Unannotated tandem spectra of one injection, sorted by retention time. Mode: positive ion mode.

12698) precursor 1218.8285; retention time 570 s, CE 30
```
[645.4856, 1000]
[654.5669, 625]
[508.8570, 623]
[535.6512, 607]
```

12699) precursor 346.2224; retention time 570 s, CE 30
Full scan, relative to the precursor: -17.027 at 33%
```
[219.9176, 1000]
[209.6588, 851]
```

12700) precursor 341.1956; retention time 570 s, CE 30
```
[221.9104, 1000]
[76.0351, 973]
[89.0579, 968]
[255.0778, 863]
```

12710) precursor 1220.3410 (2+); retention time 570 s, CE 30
```
[184.0733, 1000]
[646.4926, 195]
[829.5514, 178]
[524.3178, 155]
[185.0765, 140]
[647.4919, 113]
[806.5734, 100]
[807.5779, 96]
[660.8065, 93]
[170.0374, 90]
[200.2578, 81]
```

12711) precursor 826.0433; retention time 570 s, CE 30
```
[524.3121, 1000]
[184.0735, 824]
[504.3474, 652]
[525.3222, 435]
[124.9995, 303]
[227.9648, 274]
[686.2527, 260]
[242.1596, 255]
[391.6899, 242]
[131.0860, 237]
[242.1288, 229]
[208.8386, 206]
```

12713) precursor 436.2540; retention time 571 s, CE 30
```
[55.4942, 1000]
[141.4174, 989]
[87.0772, 946]
[279.8377, 944]
```

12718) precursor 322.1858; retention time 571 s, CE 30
```
[68.2788, 1000]
[192.8224, 981]
[126.6628, 961]
```

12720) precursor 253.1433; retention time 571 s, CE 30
```
[148.8511, 1000]
[84.3734, 994]
[118.4858, 990]
[62.2991, 984]
[60.3178, 960]
[122.0519, 938]
```

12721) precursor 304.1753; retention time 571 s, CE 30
```
[298.7079, 1000]
[283.4771, 959]
[152.5020, 881]
[73.6352, 790]
[53.5819, 741]
```

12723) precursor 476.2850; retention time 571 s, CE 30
```
[242.9684, 1000]
[73.5221, 988]
[121.6795, 982]
[369.1932, 977]
[292.5687, 959]
[81.0900, 950]
```

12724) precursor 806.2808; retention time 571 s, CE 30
```
[184.0734, 1000]
```

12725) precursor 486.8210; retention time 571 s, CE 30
```
[94.0247, 1000]
[101.0634, 936]
[389.7859, 918]
[230.9960, 896]
[205.9233, 893]
[156.9765, 891]
[201.7797, 877]
[392.1449, 873]
[260.9330, 864]
```

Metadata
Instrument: Thermo Orbitrap ID-X Tribrid
Run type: pooled QC
Method: positive mode lipidomics, C18
Sample: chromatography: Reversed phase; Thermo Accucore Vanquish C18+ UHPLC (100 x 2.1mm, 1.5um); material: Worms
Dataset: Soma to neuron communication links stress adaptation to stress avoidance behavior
